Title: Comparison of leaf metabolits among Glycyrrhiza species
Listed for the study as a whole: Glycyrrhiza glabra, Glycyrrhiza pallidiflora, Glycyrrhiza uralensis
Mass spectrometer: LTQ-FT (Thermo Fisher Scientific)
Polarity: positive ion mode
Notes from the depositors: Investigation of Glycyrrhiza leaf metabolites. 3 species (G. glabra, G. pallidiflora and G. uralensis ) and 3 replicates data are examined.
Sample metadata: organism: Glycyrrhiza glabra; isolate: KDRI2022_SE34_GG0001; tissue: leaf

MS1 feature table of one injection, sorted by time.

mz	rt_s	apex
811.449	2437	6.4e4
380.032	2437	5.4e4
297.142	2437	5.0e4
357.161	2437	4.0e4
377.042	2437	3.0e4
653.354	2437	3.0e4
297.147	2437	2.7e4
810.400	2437	2.6e4
371.113	2437	2.5e4
357.167	2439	2.5e4
1123.648	2439	2.4e4
284.640	2439	2.4e4
1110.644	2441	1.4e5
1115.599	2441	1.3e5
511.290	2441	1.2e5
693.347	2441	6.4e4
688.391	2441	5.2e4
885.465	2441	4.8e4
431.228	2441	4.0e4
1155.587	2441	3.6e4
282.169	2441	3.6e4
585.268	2441	3.5e4
351.253	2441	3.1e4
284.647	2441	2.5e4
564.350	2442	1.1e5
441.191	2442	9.2e4
825.443	2442	7.2e4
483.221	2442	4.1e4
843.407	2442	4.0e4
1227.612	2442	3.7e4
423.181	2442	2.6e4
860.481	2444	6.6e4
913.463	2444	6.3e4
420.202	2444	5.8e4
843.436	2444	3.2e4
369.170	2444	3.1e4
259.097	2446	9.6e4
935.499	2446	8.6e4
913.496	2446	5.3e4
805.362	2446	5.0e4
930.543	2446	4.5e4
491.209	2446	3.5e4
653.282	2446	2.9e4
670.338	2447	8.8e4
648.285	2447	6.6e4
646.338	2447	3.5e4
259.092	2447	2.5e4
381.206	2449	2.5e4
546.328	2451	8.8e4
711.353	2451	2.7e4
357.133	2452	9.7e4
944.559	2452	8.3e4
301.064	2452	7.8e4
339.123	2452	5.8e4
665.390	2452	5.0e4
949.515	2452	4.6e4
301.068	2452	3.9e4
281.080	2452	2.5e4
653.275	2453	1.0e5
458.254	2453	9.2e4
941.512	2453	5.9e4
423.217	2453	2.9e4
779.420	2453	2.6e4
357.125	2453	2.5e4
1084.571	2454	6.9e4
925.478	2454	5.1e4
1089.526	2454	4.0e4
474.249	2454	3.1e4
610.285	2456	9.4e4
463.209	2456	8.9e4
587.249	2456	7.1e4
609.256	2456	4.3e4
920.523	2456	4.3e4
552.330	2456	3.8e4
609.231	2456	3.6e4
377.042	2456	3.0e4
423.217	2456	3.0e4
609.271	2456	2.7e4
378.035	2457	1.2e5
281.081	2457	1.1e5
522.249	2457	4.6e4
388.212	2457	3.7e4
281.075	2457	2.7e4
795.418	2457	2.6e4
505.222	2459	2.4e4
371.182	2460	2.5e4
693.234	2462	1.3e5
441.190	2462	4.8e4
793.436	2462	4.0e4
399.144	2462	3.5e4
897.486	2462	3.2e4
371.176	2462	3.2e4
788.480	2462	2.9e4
957.507	2463	4.6e4
355.113	2465	1.3e5
441.191	2465	5.8e4
397.201	2465	5.6e4
709.229	2465	5.3e4
399.217	2467	9.3e4
936.518	2468	6.3e4
709.341	2468	4.9e4
941.473	2468	4.8e4
704.386	2468	3.5e4
1083.540	2470	9.4e4
1070.063	2470	8.6e4
308.001	2470	7.3e4
309.998	2470	5.7e4
811.412	2470	4.4e4
851.405	2470	3.6e4
1069.484	2472	1.3e5
235.181	2472	1.1e5
380.033	2472	6.3e4
366.212	2472	4.5e4
1069.602	2472	3.4e4
1069.529	2474	1.4e5
534.760	2474	4.0e4
297.147	2474	2.9e4
1072.569	2476	4.3e4
721.338	2476	4.1e4
297.149	2478	7.8e4
534.780	2478	6.0e4
401.252	2478	2.9e4
761.448	2478	2.8e4
777.397	2478	2.5e4
777.437	2480	9.6e4
339.159	2480	7.2e4
309.142	2480	5.7e4
395.211	2480	4.6e4
729.416	2480	4.6e4
923.501	2480	3.6e4
309.146	2480	3.0e4
255.102	2480	2.7e4
747.412	2480	2.5e4
327.159	2480	2.5e4
765.437	2481	1.2e5
413.232	2481	9.3e4
593.804	2481	2.7e4
794.464	2481	2.7e4
782.464	2482	1.4e5
413.123	2482	3.2e4
782.423	2482	2.9e4
430.259	2482	2.8e4
451.284	2482	2.6e4
400.238	2482	2.6e4
812.475	2482	2.5e4
1091.542	2483	7.5e4
400.244	2483	2.5e4
315.159	2485	3.8e4
416.171	2485	2.4e4
943.527	2486	6.2e4
353.102	2486	6.0e4
357.130	2489	1.2e5
411.217	2489	2.6e4
810.918	2490	5.5e4
308.001	2490	4.9e4
957.469	2490	4.7e4
1055.544	2490	4.6e4
1025.566	2490	2.9e4
441.191	2490	2.8e4
657.306	2490	2.7e4
593.288	2491	4.6e4
1125.686	2491	3.8e4
779.420	2494	8.0e4
1041.562	2494	6.4e4
774.464	2494	5.1e4
365.230	2494	3.1e4
374.194	2496	8.6e4
381.206	2496	6.4e4
441.191	2496	5.6e4
952.512	2496	5.5e4
1036.606	2496	5.4e4
399.217	2496	4.1e4
1083.539	2496	3.5e4
566.354	2496	3.2e4
360.275	2496	2.7e4
495.236	2498	7.8e4
594.270	2498	2.9e4
490.280	2500	3.6e4
259.096	2500	2.6e4
416.207	2501	4.9e4
425.231	2501	4.3e4
374.187	2502	1.2e5
735.315	2502	9.6e4
730.324	2502	8.3e4
339.159	2502	7.5e4
374.201	2502	6.4e4
730.346	2502	5.7e4
737.333	2502	5.5e4
655.291	2502	4.7e4
554.225	2502	4.5e4
713.333	2502	4.4e4
732.307	2502	4.3e4
259.097	2502	4.2e4
595.283	2502	3.8e4
379.152	2502	3.6e4
426.236	2502	3.4e4
315.159	2502	3.4e4
377.042	2502	3.2e4
695.322	2502	3.2e4
309.998	2504	4.9e4
359.149	2504	4.7e4
380.032	2504	3.7e4
289.107	2504	2.7e4
397.201	2505	6.6e4
458.254	2505	4.2e4
259.098	2505	3.1e4
965.445	2505	3.1e4
376.038	2506	1.4e5
308.001	2506	5.6e4
355.154	2506	3.6e4
1069.559	2508	1.3e5
653.275	2508	8.0e4
609.256	2508	3.5e4
811.447	2508	3.0e4
699.281	2508	2.8e4
779.420	2509	7.9e4
810.416	2509	6.2e4
355.109	2509	3.3e4
337.107	2509	3.1e4
458.254	2511	6.2e4
441.191	2511	6.1e4
463.209	2511	5.1e4
235.181	2511	4.0e4
299.158	2512	8.1e4
786.422	2512	6.6e4
299.162	2512	6.2e4
365.230	2512	2.6e4
416.243	2513	8.3e4
399.217	2513	7.1e4
693.346	2513	6.3e4
688.392	2513	4.2e4
435.214	2513	3.6e4
430.246	2513	2.5e4
842.486	2515	7.5e4
385.128	2515	6.9e4
828.470	2515	4.9e4
395.211	2515	4.9e4
842.468	2515	3.6e4
413.221	2515	3.6e4
847.441	2515	3.5e4
413.229	2515	2.8e4
842.438	2515	2.4e4
493.220	2516	4.5e4
488.265	2516	2.8e4
355.119	2517	4.7e4
353.099	2519	1.3e5
365.211	2519	8.2e4
795.415	2519	7.2e4
790.460	2519	7.1e4
709.374	2519	6.6e4
1061.530	2519	5.3e4
357.125	2519	4.1e4
377.042	2519	2.4e4
1056.576	2520	2.7e4
421.162	2522	1.4e5
235.181	2522	8.9e4
1040.051	2522	7.0e4
339.159	2522	6.6e4
1039.522	2522	6.2e4
235.177	2522	4.5e4
893.491	2522	3.7e4
761.448	2522	3.5e4
411.217	2522	2.9e4
371.185	2522	2.7e4
421.150	2522	2.6e4
659.364	2524	1.3e5
381.170	2524	1.0e5
593.252	2524	8.4e4
416.195	2524	7.9e4
1039.477	2524	7.0e4
416.202	2524	6.0e4
677.344	2524	4.6e4
353.269	2524	4.5e4
380.033	2524	4.4e4
497.311	2524	4.2e4
1370.768	2524	3.6e4
879.509	2524	3.3e4
515.322	2524	3.3e4
694.419	2524	2.9e4
695.249	2524	2.8e4
767.344	2524	2.7e4
383.212	2524	2.5e4
694.369	2526	1.2e5
446.254	2526	9.3e4
694.389	2526	9.1e4
315.159	2526	6.9e4
429.215	2526	3.0e4
1375.722	2526	2.7e4
1070.592	2528	4.8e4
677.365	2528	4.4e4
1053.565	2528	3.1e4
1035.516	2528	2.6e4
699.325	2529	1.1e5
699.345	2529	1.0e5
340.671	2529	3.6e4
349.670	2529	3.0e4
349.679	2529	2.5e4
303.086	2529	2.4e4
681.331	2530	1.2e5
273.107	2530	1.1e5
371.186	2530	7.8e4
397.227	2530	7.4e4
261.112	2530	6.9e4
273.110	2530	6.7e4
359.140	2530	6.3e4
353.175	2530	6.1e4
341.175	2530	5.8e4
359.146	2530	4.8e4
1009.511	2530	4.2e4
315.152	2530	4.0e4
667.327	2530	3.9e4
698.357	2530	3.7e4
339.122	2530	3.6e4
1075.546	2530	3.0e4
698.338	2532	4.2e4
703.325	2532	3.9e4
247.097	2533	6.8e4
261.112	2533	6.3e4
259.095	2534	9.1e4
674.369	2534	9.0e4
259.099	2534	6.7e4
657.343	2534	5.9e4
339.123	2535	1.4e5
399.133	2535	8.2e4
381.206	2535	5.7e4
325.144	2535	2.9e4
421.161	2537	7.1e4
331.154	2538	5.5e4
422.165	2538	4.7e4
339.159	2538	4.2e4
937.478	2538	3.2e4
359.746	2538	2.4e4
895.504	2539	8.6e4
385.129	2539	5.8e4
383.103	2539	4.1e4
399.180	2539	3.7e4
653.275	2539	3.3e4
725.369	2539	3.2e4
385.165	2539	3.0e4
275.091	2539	2.9e4
343.154	2539	2.9e4
333.204	2539	2.8e4
827.441	2539	2.7e4
297.149	2539	2.4e4
416.203	2541	5.2e4
339.159	2542	1.0e5
421.150	2542	6.9e4
416.195	2542	6.5e4
399.206	2542	3.5e4
890.549	2543	8.2e4
610.285	2543	8.1e4
810.416	2543	6.8e4
806.455	2543	6.5e4
811.409	2543	6.2e4
699.281	2543	5.5e4
380.032	2543	3.6e4
384.116	2543	3.0e4
376.038	2545	1.3e5
767.344	2545	5.9e4
531.293	2545	5.1e4
309.998	2545	4.9e4
1125.686	2545	4.2e4
491.301	2545	4.2e4
404.207	2545	3.9e4
609.256	2545	3.5e4
953.473	2545	3.2e4
948.518	2545	3.1e4
235.177	2545	2.9e4
378.026	2545	2.7e4
458.254	2545	2.5e4
379.189	2546	4.6e4
1123.648	2546	2.4e4
599.410	2549	4.5e4
451.172	2549	2.6e4
699.357	2550	7.2e4
308.001	2550	5.5e4
709.228	2550	4.4e4
380.194	2550	3.3e4
963.393	2550	2.6e4
379.181	2551	4.4e4
779.307	2553	5.0e4
235.181	2553	3.8e4
1031.486	2553	2.8e4
299.049	2553	2.4e4
299.055	2554	8.8e4
325.144	2554	4.3e4
329.176	2555	6.6e4
407.174	2557	9.4e4
212.595	2557	8.0e4
212.598	2557	6.9e4
505.186	2557	3.7e4
212.594	2557	3.1e4
212.593	2557	3.1e4
212.600	2557	2.8e4
849.385	2557	2.6e4
212.597	2557	2.6e4
213.097	2557	2.4e4
212.598	2560	3.6e4
416.243	2560	2.9e4
299.085	2561	5.1e4
